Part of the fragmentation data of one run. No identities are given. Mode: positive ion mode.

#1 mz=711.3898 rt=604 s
369.141(16%) 447.153(3%) 467.411(2%) 581.301(4%) 651.412(3%) 652.653(12%) 653.351(100%) 693.480(5%)

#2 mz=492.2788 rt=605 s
113.109(12%) 123.139(24%) 157.046(20%) 362.130(58%) 432.390(31%) 447.384(12%) 457.318(19%) 473.404(51%) 474.373(100%) 475.310(58%)

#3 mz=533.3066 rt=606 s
403.169(18%) 445.431(12%) 473.286(37%) 475.404(20%) 497.342(15%) 498.288(14%) 514.384(11%) 515.396(100%) 516.268(29%) 524.894(40%)

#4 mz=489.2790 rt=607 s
359.312(16%) 401.164(33%) 429.303(22%) 431.318(23%) 433.354(15%) 454.342(13%) 470.529(17%) 471.394(100%) 472.317(38%) 480.839(55%)

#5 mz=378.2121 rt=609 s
97.129(59%) 99.120(60%) 113.152(42%) 115.077(37%) 123.123(34%) 157.180(46%) 248.193(64%) 343.022(30%) 360.324(100%) 361.252(77%)

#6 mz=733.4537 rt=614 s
123.042(13%) 133.086(11%) 137.058(7%) 151.075(8%) 184.074(100%) 185.077(8%) 191.143(16%) 444.208(7%) 671.888(6%) 709.017(8%)

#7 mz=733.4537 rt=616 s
417.211(23%) 603.448(92%) 604.463(39%) 633.553(25%) 673.385(65%) 675.439(24%) 698.544(42%) 714.736(26%) 715.562(94%) 716.490(100%)

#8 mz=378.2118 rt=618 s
97.040(25%) 101.115(23%) 113.134(25%) 115.153(37%) 123.137(25%) 141.123(26%) 157.162(34%) 248.280(27%) 360.308(100%) 361.244(39%)

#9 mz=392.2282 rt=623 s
97.072(20%) 99.048(21%) 123.138(18%) 149.005(43%) 157.113(22%) 280.247(39%) 357.305(20%) 373.395(20%) 374.350(100%) 375.320(75%)

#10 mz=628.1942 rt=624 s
207.069(5%) 223.038(47%) 225.082(3%) 355.130(18%) 371.119(100%) 389.111(6%) 445.145(38%) 593.171(37%) 610.259(6%) 611.143(11%)

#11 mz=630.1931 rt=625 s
223.063(32%) 224.134(19%) 225.094(26%) 357.186(19%) 371.173(55%) 372.138(43%) 373.128(100%) 447.188(35%) 595.258(81%) 612.749(31%)

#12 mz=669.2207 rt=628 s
339.220(40%) 353.285(30%) 381.073(34%) 425.261(43%) 539.355(100%) 608.869(28%) 609.566(31%) 611.465(35%) 651.417(89%) 652.519(30%)

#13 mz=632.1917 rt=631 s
225.095(25%) 373.161(73%) 374.093(25%) 375.181(34%) 449.272(33%) 596.611(39%) 597.303(100%) 613.606(25%) 614.688(67%) 615.513(52%)

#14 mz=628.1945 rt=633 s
206.991(6%) 223.067(36%) 224.982(5%) 355.115(16%) 371.139(100%) 388.967(5%) 445.151(37%) 593.186(34%) 610.594(7%) 611.317(16%)

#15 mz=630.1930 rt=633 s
223.113(59%) 225.019(20%) 371.103(85%) 372.151(28%) 373.178(100%) 447.160(62%) 595.159(84%) 611.796(26%) 612.477(26%) 613.377(23%)

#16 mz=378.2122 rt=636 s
97.034(36%) 99.044(53%) 101.047(29%) 113.119(41%) 115.106(32%) 123.128(33%) 248.130(34%) 359.312(32%) 360.257(100%) 361.169(43%)

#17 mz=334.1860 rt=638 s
97.085(44%) 99.123(17%) 101.118(30%) 113.111(20%) 115.088(21%) 123.111(16%) 169.078(37%) 171.162(27%) 316.222(60%) 317.237(100%)

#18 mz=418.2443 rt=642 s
108.023(55%) 109.066(71%) 109.101(100%) 123.081(99%) 149.096(53%) 163.149(63%) 219.762(55%) 240.047(59%) 287.902(58%) 401.305(94%)

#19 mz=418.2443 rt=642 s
123.056(10%) 275.235(9%) 359.109(15%) 361.260(9%) 363.137(37%) 373.329(9%) 383.294(12%) 384.254(9%) 401.270(100%) 402.290(35%)

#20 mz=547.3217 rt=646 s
311.296(9%) 417.284(25%) 459.260(11%) 473.489(9%) 487.359(23%) 489.466(11%) 511.546(8%) 528.536(9%) 529.444(100%) 530.428(38%)

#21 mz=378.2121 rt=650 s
99.090(48%) 111.142(30%) 113.135(27%) 115.153(37%) 123.071(37%) 157.160(42%) 248.188(42%) 318.238(15%) 360.288(100%) 361.241(69%)

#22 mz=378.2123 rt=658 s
97.081(32%) 98.917(39%) 113.145(38%) 115.103(30%) 123.113(29%) 141.174(27%) 157.119(36%) 248.237(43%) 343.229(24%) 361.300(100%)

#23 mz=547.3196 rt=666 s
237.238(6%) 417.092(20%) 459.280(6%) 487.339(17%) 489.331(13%) 511.445(12%) 512.405(8%) 529.299(100%) 530.332(41%) 538.529(7%)

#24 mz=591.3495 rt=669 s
401.316(8%) 417.326(8%) 461.389(35%) 503.474(11%) 515.441(9%) 531.370(27%) 533.418(19%) 545.544(9%) 573.398(100%) 574.485(54%)

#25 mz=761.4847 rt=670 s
203.083(6%) 219.162(100%) 486.417(4%) 631.426(9%) 632.443(6%) 688.433(13%) 701.553(5%) 703.405(5%) 743.665(14%) 744.529(19%)

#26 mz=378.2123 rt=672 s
99.074(31%) 113.105(31%) 115.120(39%) 123.024(28%) 157.166(27%) 159.128(15%) 248.171(33%) 290.279(15%) 360.206(100%) 361.205(44%)

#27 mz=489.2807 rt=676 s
104.992(9%) 109.101(6%) 123.042(8%) 149.045(16%) 204.980(6%) 317.106(13%) 330.246(16%) 335.117(17%) 400.985(100%) 418.996(33%)

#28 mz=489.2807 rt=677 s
317.147(12%) 359.272(11%) 401.059(100%) 415.147(30%) 429.364(16%) 431.377(12%) 433.458(13%) 471.275(81%) 472.220(34%) 480.844(23%)

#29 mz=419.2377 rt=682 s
195.154(7%) 275.042(8%) 331.304(7%) 359.105(18%) 361.339(14%) 363.272(21%) 375.257(8%) 383.289(18%) 401.239(100%) 402.242(25%)

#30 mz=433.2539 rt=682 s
275.206(9%) 313.341(7%) 345.160(11%) 373.257(16%) 375.209(11%) 387.352(9%) 397.270(11%) 398.248(9%) 415.280(100%) 416.242(60%)

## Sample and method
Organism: Homo sapiens
Mass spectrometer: LTQ Orbitrap Velos
Study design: Human hepatocarcinoma cells (Huh7) were infected with Ebola virus or mock-treated and sampled over a 0-72 h time course for lipidomics. The design compares infected cells with time-matched mock controls.
Extract: chloroform/methanol lipid phase (MPLEx)
Treatment: mock infection (no virus)
Method: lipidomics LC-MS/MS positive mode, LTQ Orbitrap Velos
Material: hepatocarcinoma cell line cells
Time: 24 h
Dataset: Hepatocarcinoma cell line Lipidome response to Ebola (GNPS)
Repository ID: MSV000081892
